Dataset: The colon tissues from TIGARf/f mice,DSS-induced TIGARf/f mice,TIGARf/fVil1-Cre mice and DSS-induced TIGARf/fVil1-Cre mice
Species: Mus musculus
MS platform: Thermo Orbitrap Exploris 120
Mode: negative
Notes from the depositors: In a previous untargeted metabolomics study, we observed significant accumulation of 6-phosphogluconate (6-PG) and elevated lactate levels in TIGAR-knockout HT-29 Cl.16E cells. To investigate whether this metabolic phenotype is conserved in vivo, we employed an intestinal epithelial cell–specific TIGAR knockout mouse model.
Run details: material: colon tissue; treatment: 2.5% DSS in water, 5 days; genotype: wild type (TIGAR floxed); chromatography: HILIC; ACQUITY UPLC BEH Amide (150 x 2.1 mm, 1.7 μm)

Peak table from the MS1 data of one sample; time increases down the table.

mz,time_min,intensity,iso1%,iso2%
198.9038,3.29,6.4e5,-,-
278.9592,3.29,5.6e5,-,-
403.0103,3.29,5.2e5,-,-
326.9566,3.29,4.0e5,-,-
254.9148,3.29,2.6e5,-,-
518.9807,3.29,2.5e5,-,-
219.8754,3.29,2.5e5,-,-
305.0309,3.29,2.2e5,-,-
405.9851,3.29,2.0e5,-,-
280.9543,3.29,1.8e5,-,-
317.9103,3.29,1.8e5,-,-
300.8797,3.29,1.8e5,-,-
299.9374,3.29,1.7e5,-,-
721.0405,3.29,1.7e5,-,-
485.0135,3.29,1.7e5,-,-
551.0072,3.29,1.6e5,-,-
507.0157,3.29,1.6e5,-,-
491.9619,3.29,1.5e5,-,-
378.9657,3.29,1.4e5,-,-
222.8741,3.29,1.4e5,-,-
164.0149,3.29,1.4e5,-,-
137.0069,3.29,1.4e5,-,-
442.9844,3.29,1.2e5,-,-
80.9652,3.30,9.5e5,-,-
293.8862,3.30,8.4e5,-,-
171.8852,3.30,7.7e5,-,-
535.0333,3.30,6.9e5,17,12
418.9397,3.30,6.7e5,-,-
144.8664,3.30,6.5e5,-,-
445.9590,3.30,5.9e5,17,50
364.9992,3.30,5.6e5,-,-
420.9358,3.30,5.1e5,36,33
323.9821,3.30,4.0e5,-,-
419.9376,3.30,3.7e5,-,-
434.0032,3.30,3.6e5,-,-
279.9566,3.30,3.3e5,-,-
327.0438,3.30,3.3e5,-,-
255.9123,3.30,3.2e5,-,-
220.9849,3.30,3.2e5,-,-
318.9082,3.30,3.1e5,-,-
263.9697,3.30,3.0e5,-,-
425.0124,3.30,3.0e5,-,-
296.9629,3.30,2.9e5,-,-
427.9867,3.30,2.8e5,-,-
298.8821,3.30,2.8e5,-,-
620.0108,3.30,2.8e5,-,-
296.8852,3.30,2.8e5,-,-
344.9288,3.30,2.2e5,-,-
136.8917,3.30,2.2e5,-,-
431.0284,3.30,2.0e5,-,-
529.0174,3.30,1.9e5,-,-
256.9107,3.30,1.9e5,-,-
164.0176,3.30,1.8e5,-,-
281.9337,3.30,1.8e5,-,-
295.8828,3.30,1.8e5,-,-
406.9844,3.30,1.7e5,-,-
613.9936,3.30,1.7e5,-,-
125.8925,3.30,1.7e5,-,-
327.0247,3.30,1.7e5,-,-
319.9066,3.30,1.5e5,-,-
290.8916,3.30,1.4e5,-,-
699.0591,3.30,1.4e5,-,-
534.9549,3.30,1.3e5,-,-
213.8831,3.30,1.3e5,-,-
513.0320,3.30,1.3e5,-,-
161.9137,3.30,1.3e5,-,-
134.8947,3.30,6.1e5,-,-
192.8563,3.30,5.6e5,-,-
171.8344,3.30,2.7e5,-,-
310.9790,3.30,1.6e5,-,-
635.9846,3.30,1.6e5,-,-
185.0002,3.30,1.4e5,-,-
292.8876,3.30,1.3e5,-,-
146.8635,3.31,4.7e5,-,-
165.8374,3.31,5.6e5,-,-
119.9470,3.33,8.1e5,-,-
167.8776,3.33,2.9e5,-,-
257.0779,3.33,1.7e5,-,-
153.9816,3.33,1.9e5,-,-
116.9286,3.34,7.7e5,-,-
249.0881,3.34,1.8e5,-,-
202.0722,3.35,3.9e5,14,-
127.9989,3.36,2.0e5,-,-
112.0405,3.36,1.4e5,-,-
191.8581,3.36,2.9e5,-,-
245.9032,3.36,2.3e5,-,-
198.9080,3.37,2.3e5,-,-
182.9301,3.37,1.9e5,-,-
197.9302,3.37,1.6e5,-,-
164.8396,3.37,1.3e5,-,-
119.9470,3.37,8.2e5,-,-
247.8923,3.37,6.6e5,-,-
274.9617,3.37,1.5e5,-,-
200.9047,3.37,1.3e5,-,-
189.8615,3.38,3.6e5,-,-
127.9989,3.38,2.3e5,-,-
249.8918,3.38,1.9e5,-,-
193.8541,3.38,1.3e5,-,-
305.0230,3.39,1.7e5,-,-
218.0307,3.40,1.4e5,-,-
266.9154,3.40,3.5e5,-,-
246.8951,3.40,2.0e5,-,-
268.9108,3.40,1.6e5,-,-
197.9064,3.41,2.5e5,-,-
169.8777,3.41,2.4e5,-,-
232.9651,3.42,1.5e5,-,-
170.8874,3.43,2.0e5,-,-
136.8917,3.49,1.4e5,-,-
134.8947,3.50,3.8e5,-,-
120.0316,3.50,3.3e5,-,-
353.2325,3.51,1.3e5,-,-
89.0244,3.52,2.4e5,-,-
115.0401,3.53,2.9e5,-,-
216.7806,3.53,2.5e5,-,-
212.7858,3.54,1.4e5,-,-
286.0933,3.54,7.1e5,-,-
129.0558,3.54,3.1e5,-,-
115.0401,3.54,3.0e5,-,-
119.9470,3.54,2.9e5,-,-
123.9021,3.54,1.8e5,-,-
214.7831,3.55,2.7e5,-,-
163.8403,3.55,5.7e5,-,-
198.9037,3.55,2.2e5,-,-
176.8260,3.57,4.9e5,-,-
303.2330,3.57,4.0e5,26,-
119.9470,3.58,2.7e5,-,-
120.0316,3.58,3.5e5,-,-
281.2486,3.59,9.0e5,19,3
94.9808,3.59,2.3e5,-,-
123.9021,3.60,2.4e5,-,-
223.7982,3.60,1.5e5,-,-
555.2723,3.61,2.8e5,26,-
191.0826,3.61,2.5e5,11,-
418.0962,3.61,1.5e5,18,-
236.0677,3.61,1.3e5,-,-
304.1038,3.61,5.3e5,13,-
428.0864,3.61,4.7e5,16,-
278.0782,3.61,2.3e5,14,-
204.1241,3.61,1.9e5,-,-
124.9716,3.61,1.8e5,-,-
279.2329,3.62,7.0e5,19,-
120.0316,3.62,3.4e5,-,-
556.3041,3.62,3.4e5,-,-
242.2127,3.62,1.3e5,-,-
458.3483,3.63,1.4e5,-,-
552.2731,3.64,8.0e5,31,-
197.9064,3.64,1.4e5,-,-
247.8923,3.64,3.9e5,-,-
509.2883,3.64,1.4e5,33,-
256.2363,3.65,3.8e5,11,-
761.5812,3.66,6.2e5,46,-
759.5655,3.66,2.2e5,-,-
216.8804,3.66,1.1e6,-,-
201.8478,3.66,3.4e5,-,-
506.2887,3.66,3.1e5,24,-
253.2173,3.66,2.8e5,23,-
214.7831,3.66,2.4e5,-,-
195.8552,3.67,9.9e5,-,-
244.8970,3.67,3.2e5,-,-
220.8731,3.67,2.1e5,-,-
219.8754,3.67,1.4e5,-,-
175.8284,3.67,1.3e5,-,-
173.8316,3.67,3.6e5,-,-
507.2724,3.67,1.8e5,25,-
407.2798,3.67,1.7e5,27,-
212.7858,3.67,1.3e5,-,-
190.8593,3.68,7.4e5,-,-
163.8403,3.68,6.3e5,-,-
176.8260,3.68,5.7e5,-,-
146.8634,3.68,4.5e5,-,-
171.8852,3.68,4.1e5,-,-
165.8374,3.68,6.5e5,-,-
144.8664,3.68,6.4e5,-,-
192.8563,3.68,4.9e5,-,-
217.8782,3.68,3.4e5,-,-
216.7806,3.68,2.3e5,-,-
198.9037,3.68,1.6e5,-,-
173.8822,3.68,1.4e5,-,-
218.8765,3.69,6.4e5,-,-
191.8581,3.69,2.3e5,-,-
266.9153,3.69,1.6e5,-,-
483.2726,3.69,1.3e5,-,-
504.2730,3.69,1.3e5,25,-
111.0200,3.69,3.5e5,-,-
227.2016,3.70,4.6e5,-,-
134.0472,3.71,8.5e5,-,-
189.0669,3.71,3.4e5,-,-
116.9286,3.71,3.1e5,-,-
111.0200,3.71,6.9e5,5,-
325.0653,3.71,5.0e5,17,-
110.0248,3.71,4.6e5,6,8
152.0353,3.71,2.0e5,-,-
301.0208,3.71,1.5e5,-,-
112.0516,3.72,6.3e5,-,-
153.0306,3.72,2.2e5,-,-
79.9573,3.72,1.9e5,-,-
367.0448,3.72,1.7e5,14,-
328.0398,3.72,1.4e5,-,-
112.9856,3.72,5.9e5,-,-
94.9808,3.73,4.1e5,-,-
119.9470,3.73,2.9e5,-,-
112.0517,3.73,7.6e5,4,-
136.8917,3.73,2.1e5,-,-
329.0852,3.73,2.1e5,11,-
79.2752,3.74,2.3e5,-,-
428.0864,3.74,1.3e5,-,-
82.3890,3.75,4.8e5,-,-
81.9471,3.75,3.2e5,-,-
79.4973,3.76,3.8e5,-,-
128.0176,3.76,1.6e5,-,-
309.9286,3.76,1.3e5,-,-
245.8948,3.76,9.5e5,-,-
169.8340,3.76,7.9e5,-,-
167.8369,3.76,6.5e5,-,-
825.4702,3.76,2.4e5,42,-
256.8884,3.76,1.8e5,-,-
258.8854,3.76,1.3e5,-,-
171.8310,3.77,3.9e5,-,-
93.0207,3.77,2.3e5,-,-
203.0873,3.77,2.3e5,-,-
798.4499,3.77,2.0e5,54,52
723.5031,3.77,1.8e5,-,-
626.3459,3.77,1.5e5,-,-
822.4947,3.77,1.4e5,-,-
202.0788,3.77,1.1e6,13,-
81.9471,3.77,7.3e5,-,-
82.3890,3.78,8.0e5,-,-
79.3869,3.78,6.3e5,-,-
79.4973,3.78,4.7e5,-,-
677.4951,3.78,3.7e5,39,-
602.3460,3.78,3.0e5,36,-
82.0586,3.78,2.9e5,-,-
759.4214,3.78,2.5e5,41,-
757.4224,3.78,2.1e5,35,-
79.6088,3.78,1.9e5,-,-
82.5005,3.78,1.7e5,-,-
558.3336,3.78,1.5e5,-,-
158.0459,3.78,1.3e5,-,-
87.0087,3.78,6.3e5,-,-
565.3621,3.78,3.2e5,32,-
819.5228,3.78,1.6e5,46,-
795.4321,3.78,1.4e5,68,-
763.5080,3.78,1.4e5,47,-
664.3810,3.78,1.3e5,-,-
114.0561,3.78,1.8e5,-,-
585.3528,3.79,1.8e5,33,-
813.5347,3.79,1.3e5,64,-
508.3404,3.79,1.3e5,-,-
538.3515,3.79,3.6e5,31,-
199.1704,3.79,1.4e5,-,-
580.3621,3.80,5.4e5,31,-
220.0088,3.80,4.3e5,-,-
211.0360,3.80,2.1e5,-,-
293.0516,3.80,1.9e5,-,-
217.0340,3.80,1.8e5,-,-
92.0254,3.80,1.7e5,-,-
293.0204,3.80,1.5e5,-,-
119.9470,3.80,4.8e5,-,-
207.9533,3.80,3.1e5,-,-
192.9899,3.80,2.0e5,-,-
121.9441,3.80,1.6e5,-,-
315.0024,3.80,1.4e5,-,-
92.9280,3.80,1.3e5,-,-
136.8917,3.81,2.3e5,-,-
610.4088,3.81,2.4e5,40,-
101.0244,3.82,1.5e5,-,-
171.8345,3.82,1.3e5,-,-
578.3463,3.83,1.1e6,33,-
537.3309,3.83,4.9e5,28,-
608.3936,3.83,2.2e5,38,-
192.8563,3.83,1.3e5,-,-
480.3090,3.84,3.2e5,30,-
557.3209,3.84,3.1e5,-,-
596.3933,3.84,3.0e5,32,-
530.3018,3.84,2.2e5,29,33
636.3490,3.84,2.1e5,34,-
626.3462,3.84,1.1e6,36,10
120.0316,3.84,4.0e5,-,-
801.4799,3.84,2.6e5,48,17
743.5011,3.84,1.6e5,-,-
82.3891,3.85,1.7e5,-,-
606.3780,3.85,2.5e5,34,-
466.0905,3.85,1.8e5,69,-
508.3406,3.86,1.1e6,27,5
585.3522,3.86,1.0e6,34,-
664.3807,3.86,9.5e5,33,8
558.3334,3.86,9.2e5,30,33
740.3699,3.86,3.0e5,34,-
640.3361,3.86,2.1e5,32,38
667.3558,3.86,1.6e5,37,-
746.3837,3.86,1.6e5,36,-
680.3549,3.86,1.3e5,45,-
563.3469,3.87,3.2e5,33,-
506.3251,3.87,1.7e5,27,-
583.3360,3.87,1.7e5,33,-
556.3185,3.87,1.5e5,-,-
662.3646,3.87,1.5e5,41,-
568.3621,3.88,1.1e6,33,7
245.8948,3.88,8.0e5,-,-
209.9491,3.88,6.2e5,-,-
167.8369,3.88,6.1e5,-,-
197.8522,3.88,5.5e5,-,-
216.8804,3.88,4.8e5,-,-
163.8403,3.88,3.7e5,-,-
165.8374,3.88,3.5e5,-,-
171.8309,3.88,3.4e5,-,-
218.8765,3.88,2.7e5,-,-
190.8593,3.88,2.5e5,-,-
144.8664,3.88,2.1e5,-,-
173.8313,3.88,2.1e5,-,-
268.9197,3.88,2.0e5,-,-
146.8634,3.88,2.0e5,-,-
189.8615,3.88,1.9e5,-,-
192.8563,3.88,1.8e5,-,-
191.8580,3.88,1.5e5,-,-
464.3146,3.89,6.2e5,27,-
561.3310,3.90,7.4e5,28,-
504.3093,3.90,4.9e5,26,-
131.0714,3.90,3.5e5,-,-
581.3212,3.90,3.2e5,-,-
660.3489,3.90,2.9e5,38,-
171.9864,3.90,1.8e5,-,-
93.0207,3.90,2.3e5,-,-
582.3425,3.90,2.3e5,-,-
470.3232,3.90,2.0e5,-,-
564.3296,3.90,1.5e5,38,-
129.0194,3.91,7.3e5,9,-
112.9860,3.91,5.5e5,-,-
287.9943,3.91,4.9e5,18,-
191.0197,3.91,3.7e5,-,-
566.3830,3.91,3.5e5,33,-
238.9482,3.91,3.3e5,-,-
213.0172,3.91,2.0e5,-,-
540.3305,3.91,8.0e5,37,11
712.3355,3.91,4.9e5,32,-
1049.6790,3.91,3.9e5,-,-
498.3546,3.91,3.6e5,33,15
211.9292,3.91,3.1e5,-,-
425.1228,3.91,2.9e5,21,-
99.0087,3.91,2.4e5,-,-
718.3525,3.91,2.4e5,27,-
639.3248,3.91,2.0e5,30,-
652.3233,3.91,2.0e5,43,-
442.2919,3.91,1.6e5,-,-
729.4699,3.91,1.6e5,41,40
140.9864,3.91,1.5e5,-,-
612.3051,3.92,2.9e5,32,30
756.4864,3.92,1.3e5,47,-
615.2798,3.92,1.3e5,-,-
524.2779,3.92,2.4e5,29,-
513.3112,3.93,3.9e5,31,-
116.9286,3.93,3.2e5,-,-
552.3306,3.93,4.7e5,31,-
83.0251,3.93,1.5e5,-,-
169.8341,3.94,8.6e5,-,-
500.2781,3.94,4.6e5,28,-
460.2830,3.94,2.5e5,26,-
189.8616,3.94,2.3e5,-,-
216.8804,3.94,6.4e5,-,-
218.8765,3.94,3.8e5,-,-
191.8581,3.94,1.7e5,-,-
247.8923,3.94,1.7e5,-,-
540.3670,3.95,8.5e5,27,5
244.8971,3.95,2.8e5,21,24
478.2938,3.95,2.3e5,23,-
166.0180,3.95,1.3e5,-,-
195.8552,3.96,1.1e6,-,-
198.9036,3.96,1.7e5,-,-
212.7858,3.96,1.3e5,-,-
87.0090,3.97,4.6e5,-,-
526.3151,3.97,3.9e5,27,-
209.0455,3.97,3.4e5,10,-
219.8753,3.97,1.4e5,-,-
528.3093,3.99,5.9e5,29,-
217.8782,3.99,3.5e5,-,-
171.8852,3.99,4.3e5,-,-
452.2780,3.99,3.2e5,24,-
216.7806,4.00,2.4e5,-,-
526.2927,4.00,1.6e5,-,-
173.8822,4.00,1.6e5,-,-
883.5334,4.00,2.7e5,56,-
885.5493,4.01,7.4e5,49,14
741.1460,4.02,2.2e5,45,13
502.2925,4.02,1.8e5,36,-
218.7784,4.02,1.3e5,-,-
857.5183,4.03,3.2e5,57,-
370.0689,4.03,3.0e5,44,-
214.7831,4.03,2.6e5,-,-
859.5326,4.05,1.6e5,50,-
476.2780,4.06,6.2e5,25,-
464.3143,4.06,1.4e5,29,-
192.0667,4.06,1.3e5,-,-
598.3725,4.07,1.6e5,26,-
833.5185,4.08,1.3e5,52,22
172.0979,4.09,1.8e5,-,-
93.0207,4.10,2.0e5,-,-
939.6416,4.11,6.2e5,56,47
963.6859,4.11,4.9e5,61,19
966.6593,4.11,3.7e5,60,19
116.9286,4.11,2.8e5,-,-
